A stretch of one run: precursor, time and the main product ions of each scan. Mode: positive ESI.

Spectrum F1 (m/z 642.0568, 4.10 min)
89.0593  677
102.0690  191
124.0809  212
133.0854  1000
155.0964  148
177.1109  549
199.1247  189
210.1148  138
221.1404  175
265.1647  187

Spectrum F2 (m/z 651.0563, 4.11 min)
89.0597  889
102.0671  158
133.0852  1000
146.0932  163
155.0995  180
166.0887  146
177.1128  737
199.1248  239
221.1385  362
243.1500  166

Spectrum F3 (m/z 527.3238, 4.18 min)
80.0535  205
89.0596  775
102.0673  215
124.0833  296
133.0851  1000
146.0936  168
155.0986  299
177.1111  627
199.1229  248
221.1385  368

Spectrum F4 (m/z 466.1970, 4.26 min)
89.0593  114
144.0778  102
177.1135  84
212.0940  120
304.1162  85
333.1469  113
389.1461  93
406.1760  153
451.1720  86
466.1963  1000

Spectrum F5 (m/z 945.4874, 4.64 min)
89.0625  140
133.0843  281
151.0766  138
177.1141  146
195.1357  172
221.1421  130
357.2794  1000
358.2808  304
375.2863  130
397.2734  119

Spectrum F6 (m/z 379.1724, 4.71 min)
121.0682  136
121.1013  860
177.1259  323
237.1468  214
238.1471  167
298.1614  112
301.1596  517
319.1598  218
321.1709  136
379.1679  1000

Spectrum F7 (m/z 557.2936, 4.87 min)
89.0587  189
117.0899  171
124.0835  141
133.0855  123
199.1487  82
244.1808  92
458.1614  79
545.1573  105
555.3112  102
557.2921  1000

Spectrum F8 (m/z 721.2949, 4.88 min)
89.0608  62
95.0494  52
177.1118  57
248.1262  84
306.1662  100
318.2119  52
323.0400  357
378.2311  132
422.2538  91
721.2961  1000

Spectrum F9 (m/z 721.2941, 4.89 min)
133.0849  65
161.0780  50
190.0819  85
221.1337  49
248.1245  107
323.0422  444
324.0418  40
378.2298  45
388.2092  57
721.2943  1000

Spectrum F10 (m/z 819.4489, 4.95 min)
89.0597  107
343.0615  103
361.0714  139
362.0810  104
421.2449  69
479.2871  70
514.9702  67
787.3511  74
790.3722  109
819.4564  1000

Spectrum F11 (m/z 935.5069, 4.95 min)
85.0287  64
146.0627  60
177.1125  60
301.0934  168
361.1072  124
477.1243  235
478.1125  76
785.3063  60
933.1957  62
935.4991  1000

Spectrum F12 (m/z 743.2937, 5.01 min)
225.1001  137
241.1346  151
267.1105  278
269.1289  148
281.1305  289
299.1329  424
363.0950  164
457.1595  224
461.1875  220
743.2963  1000

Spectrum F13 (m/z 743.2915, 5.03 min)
179.1059  106
227.1150  179
239.1152  111
281.1236  179
283.1347  111
299.1371  248
344.1760  97
457.1618  234
461.1894  215
743.2917  1000

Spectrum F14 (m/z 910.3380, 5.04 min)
310.0692  325
311.0758  92
364.0914  108
432.1438  1000
433.1444  133
460.1311  94
472.1765  106
702.2934  264
734.3123  180
735.3109  225

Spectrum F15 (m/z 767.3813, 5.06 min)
123.0791  193
151.0749  139
161.0991  134
231.1348  100
300.0698  102
385.1500  160
717.3543  150
735.3613  1000
736.3621  281
737.3560  127

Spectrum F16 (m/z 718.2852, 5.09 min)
95.0487  362
133.0857  201
151.0750  403
179.1023  260
299.1414  279
324.0486  192
368.0771  1000
369.0747  381
370.0901  452
386.0865  480

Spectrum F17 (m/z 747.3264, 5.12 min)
151.0770  308
179.1069  192
241.1349  755
299.1432  660
457.1674  260
458.1651  274
461.1922  1000
462.1971  243
463.2006  299
744.2860  451

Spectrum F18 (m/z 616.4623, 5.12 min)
212.9174  615
227.9248  506
245.9358  891
267.9409  483
287.9418  586
289.9463  1000
309.9527  483
393.9686  581
413.9802  454
540.0037  500

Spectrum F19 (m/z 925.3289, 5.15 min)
323.0382  103
324.0455  67
602.2323  78
688.2696  79
716.2657  332
717.2707  120
748.2958  1000
749.3013  338
750.2950  159
925.3314  442

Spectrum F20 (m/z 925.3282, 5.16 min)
324.0487  90
602.2290  107
688.2885  100
689.2749  90
716.2633  245
717.2737  155
748.2968  1000
749.3002  442
750.2972  89
925.3342  339

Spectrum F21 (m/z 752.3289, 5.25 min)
95.0469  72
151.0775  134
191.1082  75
298.0679  56
310.0707  222
326.0651  329
370.0899  1000
371.0932  218
720.3031  52
750.3752  56

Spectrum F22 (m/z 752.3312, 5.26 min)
95.0478  127
133.0852  75
151.0746  78
209.1198  71
326.0656  242
327.0696  88
333.2050  83
370.0922  1000
371.0968  170
720.3031  77

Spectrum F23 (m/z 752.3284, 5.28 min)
95.0495  77
151.0756  138
326.0656  250
327.0678  64
333.2057  57
370.0914  1000
371.0959  204
437.1879  98
720.2953  67
721.3173  53

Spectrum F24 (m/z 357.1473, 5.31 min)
82.0751  93
85.0313  217
87.0287  82
199.0830  74
211.1235  96
227.1386  141
297.1941  80
332.2012  151
355.2477  138
357.1470  1000

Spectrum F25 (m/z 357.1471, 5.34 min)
85.0295  203
95.0845  46
109.1000  47
134.1021  55
297.0821  47
314.1161  68
332.1966  58
349.1423  62
355.2525  82
357.1476  1000

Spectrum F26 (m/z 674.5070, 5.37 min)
117.0905  533
118.0934  461
131.0681  317
175.1381  347
343.1275  335
357.1441  449
358.1590  461
359.1546  335
643.6304  335
674.5100  1000

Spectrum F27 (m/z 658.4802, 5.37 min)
115.0738  190
117.0903  588
118.0926  186
133.0842  235
175.1334  1000
233.1735  150
291.2181  157
292.2185  196
358.1500  212
655.3306  265

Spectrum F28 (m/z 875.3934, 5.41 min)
190.0815  45
287.1342  38
338.0593  42
378.2217  77
418.1292  100
477.1396  268
478.1534  68
520.1605  41
873.4174  52
875.3901  1000

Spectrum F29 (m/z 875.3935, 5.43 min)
230.1173  93
239.1799  93
339.2043  104
477.1346  374
478.1402  197
671.7499  96
700.3908  104
822.3981  113
872.3794  104
875.3901  1000

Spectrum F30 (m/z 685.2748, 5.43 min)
357.1402  142
357.2816  99
362.0716  87
364.0865  107
396.0788  96
398.0870  90
450.1254  89
632.2396  93
633.2507  98
685.2780  1000

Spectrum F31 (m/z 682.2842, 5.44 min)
357.1504  895
362.0650  453
371.1647  605
402.7592  232
549.1924  232
599.2415  563
632.2408  521
653.2527  226
679.4670  1000
680.4557  684

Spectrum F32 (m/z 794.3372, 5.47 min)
151.0749  176
179.1100  302
209.1133  133
326.0653  433
327.0684  115
370.0937  1000
371.0974  328
762.3066  133
763.3194  211
763.3887  126

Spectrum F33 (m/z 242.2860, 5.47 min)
85.1025  105
119.0850  101
173.0797  81
181.1408  74
185.1217  81
200.0909  132
202.1060  71
209.1061  108
226.0916  112
242.2856  1000

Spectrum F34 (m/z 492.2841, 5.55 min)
119.0851  140
133.0991  101
175.1472  1000
176.1523  101
353.2410  121
405.1713  106
415.2342  205
426.1320  210
442.1867  123
443.1963  162

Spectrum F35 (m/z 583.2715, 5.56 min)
217.1584  86
227.1766  74
403.2111  153
461.2364  153
463.2257  292
521.2717  215
523.2551  260
575.3314  82
581.2956  728
583.2796  1000

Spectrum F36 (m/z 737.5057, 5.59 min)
149.0287  50
203.1124  57
229.0955  47
297.1819  92
495.1650  48
521.3113  54
531.7888  64
559.2787  47
735.3508  48
737.5064  1000

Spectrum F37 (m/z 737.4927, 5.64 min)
166.9159  19
168.1028  21
210.1104  20
357.2062  28
559.2363  21
572.1971  21
699.3106  24
714.5374  23
735.2935  25
737.5010  1000

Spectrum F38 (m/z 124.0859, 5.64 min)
80.0504  43
108.0620  43
124.0863  1000

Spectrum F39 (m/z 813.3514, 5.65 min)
124.0882  124
151.0765  124
467.1905  96
633.2930  87
693.3132  94
751.3558  103
753.3521  110
809.3948  85
811.3716  439
813.3547  1000

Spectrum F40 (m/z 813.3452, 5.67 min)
155.0869  148
191.0870  120
251.1784  123
311.2084  120
505.1962  133
693.3074  253
751.2957  136
753.3367  142
811.3728  497
813.3535  1000

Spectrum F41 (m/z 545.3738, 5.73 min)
89.0639  837
183.1237  757
190.9574  757
194.0542  676
391.9560  676
394.1222  621
424.7086  784
485.2089  1000
503.3300  865
522.1812  702

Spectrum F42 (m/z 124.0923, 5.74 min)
113.9675  1000

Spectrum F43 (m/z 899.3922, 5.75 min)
228.1281  165
285.0309  168
436.1412  271
437.1395  162
454.1499  446
455.1563  353
580.3113  149
779.3536  211
897.3912  182
899.3933  1000

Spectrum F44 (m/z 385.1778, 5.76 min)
159.0060  157
207.1729  99
229.0897  93
240.2133  87
274.1364  106
309.0504  80
311.0597  93
367.3040  87
383.3241  99
385.1808  1000

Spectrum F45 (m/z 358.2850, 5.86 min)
85.0271  819
86.1055  682
105.0472  773
109.0961  591
135.1175  773
144.1027  637
149.1299  568
161.1313  773
177.1592  1000
178.1644  728

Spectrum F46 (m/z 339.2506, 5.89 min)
187.0098  84
207.1361  57
253.2369  77
272.1274  87
273.7029  164
297.1422  77
303.1681  70
320.2123  74
337.2387  64
339.2498  1000

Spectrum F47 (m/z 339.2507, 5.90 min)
85.0972  794
131.0908  764
143.0626  735
157.0391  676
177.0721  941
177.1228  853
183.9248  882
207.0529  1000
250.1879  735
327.2315  706

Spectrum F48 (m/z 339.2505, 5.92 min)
113.0628  141
137.0958  68
157.0671  85
219.1728  124
285.1219  71
322.2536  82
323.2422  74
337.1068  74
337.1927  97
339.2531  1000

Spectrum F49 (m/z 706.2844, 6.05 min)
324.0489  72
374.0899  263
375.0969  140
403.1300  175
490.1664  70
673.2766  206
674.2529  736
675.2645  242
676.2592  67
706.2835  1000

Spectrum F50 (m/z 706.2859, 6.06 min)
323.0433  96
363.0989  89
374.0900  295
375.0961  193
490.1732  71
613.2477  84
673.2736  161
674.2579  458
675.2612  249
706.2817  1000

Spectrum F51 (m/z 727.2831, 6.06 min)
177.1182  107
385.1810  167
386.1827  82
397.0789  265
398.0902  111
434.0785  62
581.2292  71
667.2644  118
725.3819  66
727.2830  1000

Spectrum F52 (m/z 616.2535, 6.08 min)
187.1553  850
225.9349  710
229.9222  950
245.9379  850
246.9232  810
267.9452  1000
311.9495  740
351.9541  730
475.9941  970
613.3088  780

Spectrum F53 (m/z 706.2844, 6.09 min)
323.0422  24
324.0468  30
374.0882  72
375.0970  31
656.2467  29
673.2789  61
674.2603  448
675.2578  211
676.2587  43
706.2845  1000

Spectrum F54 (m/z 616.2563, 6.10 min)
133.0835  855
185.9530  871
212.9110  734
245.9372  1000
247.9298  782
248.9164  726
287.9489  879
290.9229  927
413.9843  758
558.0259  766

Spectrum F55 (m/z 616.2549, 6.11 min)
89.0605  435
245.9390  940
246.9221  435
247.9309  1000
248.9151  663
265.9416  413
309.9495  435
375.2559  402
475.9920  435
540.0125  696

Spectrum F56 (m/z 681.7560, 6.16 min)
89.0591  1000
133.0845  895
177.1156  229
287.1728  282
331.1705  233
385.1817  371
386.1823  266
679.1134  236
680.1016  702
681.7483  793

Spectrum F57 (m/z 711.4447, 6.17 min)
89.0601  443
133.0871  721
177.1127  353
408.2041  198
451.2311  241
469.2652  254
709.3380  625
709.4552  241
709.7869  424
711.4382  1000

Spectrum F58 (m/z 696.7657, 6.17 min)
89.0587  858
133.0842  469
144.0791  403
291.2343  597
517.2750  469
637.3257  1000
638.3177  559
694.7711  450
695.1083  677
696.7573  834

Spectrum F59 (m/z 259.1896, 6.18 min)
83.0488  71
101.0612  141
111.0401  66
129.0335  59
129.0540  1000
147.0633  259
175.0651  86
185.1188  655
186.1172  67
203.1283  88

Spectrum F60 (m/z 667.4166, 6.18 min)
89.0598  537
133.0875  572
144.0761  231
177.1100  297
188.1042  232
247.2053  380
291.2330  242
665.4251  327
665.7541  470
667.4139  1000

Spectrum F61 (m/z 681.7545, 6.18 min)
89.0605  509
121.0617  408
133.0854  963
166.0948  321
177.1080  374
247.2083  393
385.1763  605
674.4259  424
680.1089  350
681.7501  1000

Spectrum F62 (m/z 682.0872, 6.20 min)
89.0596  500
124.0808  152
133.0869  656
166.0928  195
177.1107  377
247.2142  248
495.2503  179
680.0960  273
680.4357  217
682.0865  1000

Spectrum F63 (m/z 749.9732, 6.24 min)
89.0593  180
133.0850  445
177.1113  308
221.1372  142
265.1635  137
291.2330  184
746.9720  1000
747.4753  925
747.9743  290
748.4715  197

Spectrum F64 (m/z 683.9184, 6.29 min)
89.0592  145
133.0857  170
177.1124  121
221.1377  94
291.2293  84
672.4166  72
680.9318  550
681.4357  527
681.9384  196
683.9133  1000

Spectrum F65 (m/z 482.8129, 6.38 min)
85.1032  895
121.0637  639
188.1025  368
204.1057  496
254.1386  1000
298.1700  316
411.2314  827
411.7265  910
474.2993  511
475.3102  361

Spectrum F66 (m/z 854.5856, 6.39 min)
89.0594  158
133.0876  136
247.2107  311
291.2342  141
353.2132  96
794.1676  82
851.4713  198
851.5347  139
852.4789  117
854.5880  1000

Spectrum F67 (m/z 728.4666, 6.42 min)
485.2920  86
545.3090  65
605.3284  82
606.3396  57
641.3572  69
665.3477  129
725.3752  727
725.4506  97
726.3702  373
728.4628  1000

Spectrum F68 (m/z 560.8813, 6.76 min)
89.0597  1000
109.1029  343
133.0854  407
144.0792  521
199.1266  407
221.1515  393
259.2397  486
323.7425  322
379.2886  550
560.8774  622

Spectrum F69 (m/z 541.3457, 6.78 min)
83.0859  59
85.1012  77
89.0614  94
133.0825  114
177.1145  84
210.1159  101
254.1414  74
530.3555  71
539.3641  85
541.3467  1000

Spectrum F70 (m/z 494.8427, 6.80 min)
89.0597  1000
133.0853  826
155.0998  267
166.0887  328
177.1106  491
375.2515  616
395.2207  555
435.2679  408
486.3316  733
486.8231  259

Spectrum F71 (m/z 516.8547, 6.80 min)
89.0579  771
133.0892  917
135.1095  500
175.1328  510
221.1342  698
265.1689  667
323.2316  781
507.3845  458
508.3292  927
516.8606  1000

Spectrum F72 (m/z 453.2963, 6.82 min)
89.0593  215
124.0810  65
133.0841  192
144.0744  107
155.0972  109
177.1132  114
221.1387  55
232.1276  55
442.3059  58
453.2953  1000

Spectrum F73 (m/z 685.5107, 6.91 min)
89.0587  573
133.0828  571
177.1117  576
255.2300  994
271.2580  223
309.1891  271
315.2908  229
669.4827  223
682.3920  195
685.5134  1000

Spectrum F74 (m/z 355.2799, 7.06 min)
75.0253  39
77.0044  76
117.0730  105
131.0523  36
233.8689  48
313.2929  101
331.2993  147
338.1686  36
349.2948  45
355.2818  1000

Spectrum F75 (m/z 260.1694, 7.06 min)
133.0720  178
175.0624  1000
175.1245  153
188.0704  195
199.0354  136
201.0486  161
201.0842  280

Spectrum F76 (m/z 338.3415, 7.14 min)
95.0849  190
145.0429  124
153.1627  114
156.1422  124
184.1696  114
226.2130  118
237.2355  114
282.2770  111
321.3118  124
338.3439  1000

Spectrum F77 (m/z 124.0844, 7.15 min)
82.0648  34
84.0515  33
124.0876  1000

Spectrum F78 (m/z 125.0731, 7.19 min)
84.0472  226
125.0740  1000

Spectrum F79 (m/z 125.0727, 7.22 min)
124.0597  25
124.0856  1000
125.0711  283
125.0872  181

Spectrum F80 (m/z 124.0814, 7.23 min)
84.0650  1000

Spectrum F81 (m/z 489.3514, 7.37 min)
89.0583  900
124.0838  450
133.0813  475
221.1396  575
283.2666  1000
304.7447  525
320.1842  500
371.0616  463
487.3140  488
487.3598  850

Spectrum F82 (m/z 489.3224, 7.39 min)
89.0611  201
133.0874  147
221.1382  87
232.1316  127
243.1516  76
283.2664  110
373.2124  81
478.3325  81
487.3416  71
489.3231  1000

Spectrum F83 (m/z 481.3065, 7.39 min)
79.0452  96
89.0591  187
133.0879  130
163.0798  110
188.1035  127
221.1445  106
283.2627  384
284.2649  187
479.3304  89
481.3078  1000

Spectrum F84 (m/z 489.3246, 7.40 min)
89.0594  156
133.0842  136
177.1111  106
210.1159  94
221.1374  68
232.1220  40
373.2149  198
478.3257  88
487.3374  65
489.3222  1000

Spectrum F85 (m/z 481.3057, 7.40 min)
90.0614  62
133.0842  110
177.1186  87
210.1164  74
239.2360  91
254.1363  68
283.2657  208
362.2448  62
419.2138  89
481.3070  1000

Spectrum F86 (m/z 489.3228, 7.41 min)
89.0597  95
102.0670  39
133.0881  118
177.1146  63
232.1234  36
373.2128  71
478.8348  88
479.3379  35
487.3253  72
489.3213  1000

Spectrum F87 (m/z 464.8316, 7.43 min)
85.1009  1000
89.0656  390
133.0846  448
177.1118  876
188.1017  619
247.8680  419
254.1363  695
337.2316  352
351.2075  714
377.2270  409

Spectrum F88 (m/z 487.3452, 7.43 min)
85.1041  659
89.0587  482
133.0824  800
373.2098  765
373.7104  682
445.1798  412
478.3321  1000
478.8321  518
484.2702  435
485.3407  635

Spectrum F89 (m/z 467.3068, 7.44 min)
85.1034  38
133.0881  46
144.0727  31
177.1121  28
188.1076  50
232.1292  36
254.1467  26
465.3304  42
465.4946  26
467.3079  1000

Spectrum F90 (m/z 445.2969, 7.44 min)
80.9528  86
85.1019  139
89.0592  121
128.0191  83
133.0850  104
155.1013  96
177.1096  131
199.1272  93
329.6893  88
445.2991  1000

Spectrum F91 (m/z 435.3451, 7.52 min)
98.9831  1000
116.9959  72
125.1319  66
131.0762  99
205.1977  69
267.1709  107
283.2628  81
314.1734  84
377.2425  81
377.2831  75

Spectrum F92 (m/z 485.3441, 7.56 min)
134.0456  51
175.0977  33
213.1185  51
226.2491  27
343.1255  33
427.3414  43
464.2744  43
482.4062  46
485.3465  1000

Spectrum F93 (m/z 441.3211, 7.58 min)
169.0070  58
219.1723  70
261.2632  52
394.1779  43
419.8125  52
438.2897  60
439.2473  35
441.3247  1000

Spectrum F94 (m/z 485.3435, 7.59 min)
89.0602  62
170.9769  69
189.0852  87
220.0660  60
399.7697  89
429.3139  57
445.4745  79
469.1574  57
483.1469  57
485.3490  1000

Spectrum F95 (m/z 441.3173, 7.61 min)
201.0745  65
294.1036  56
300.8099  59
327.2750  124
355.1064  67
363.3080  67
385.2570  73
389.8678  70
422.1873  75
441.3218  1000

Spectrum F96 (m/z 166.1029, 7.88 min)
84.0471  180
124.0853  1000
125.0542  51
125.0859  125

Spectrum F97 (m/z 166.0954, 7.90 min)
84.0425  79
124.0860  667
166.0986  1000

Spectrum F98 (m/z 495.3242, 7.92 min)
80.0530  80
98.9856  82
177.1130  296
221.1334  87
267.1664  82
311.2523  87
311.2943  371
484.8367  75
493.3419  84
495.3247  1000

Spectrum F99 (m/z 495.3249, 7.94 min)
98.9845  198
215.1542  40
311.2943  239
312.3007  69
313.2954  61
431.6855  62
435.3653  54
457.3314  53
493.3561  44
495.3234  1000

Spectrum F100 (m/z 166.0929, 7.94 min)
119.0924  49
121.0767  65
124.0857  1000
125.0695  70
151.0160  49

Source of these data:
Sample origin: Homo sapiens
Acquired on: maXis
Preparation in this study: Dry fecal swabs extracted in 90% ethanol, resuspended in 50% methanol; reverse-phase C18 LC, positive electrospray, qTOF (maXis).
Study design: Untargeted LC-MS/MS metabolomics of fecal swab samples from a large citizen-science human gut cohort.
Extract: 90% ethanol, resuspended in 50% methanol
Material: feces
Clinical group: unhealthy (not otherwise specified)
Dataset: AmericanGut3K dataset
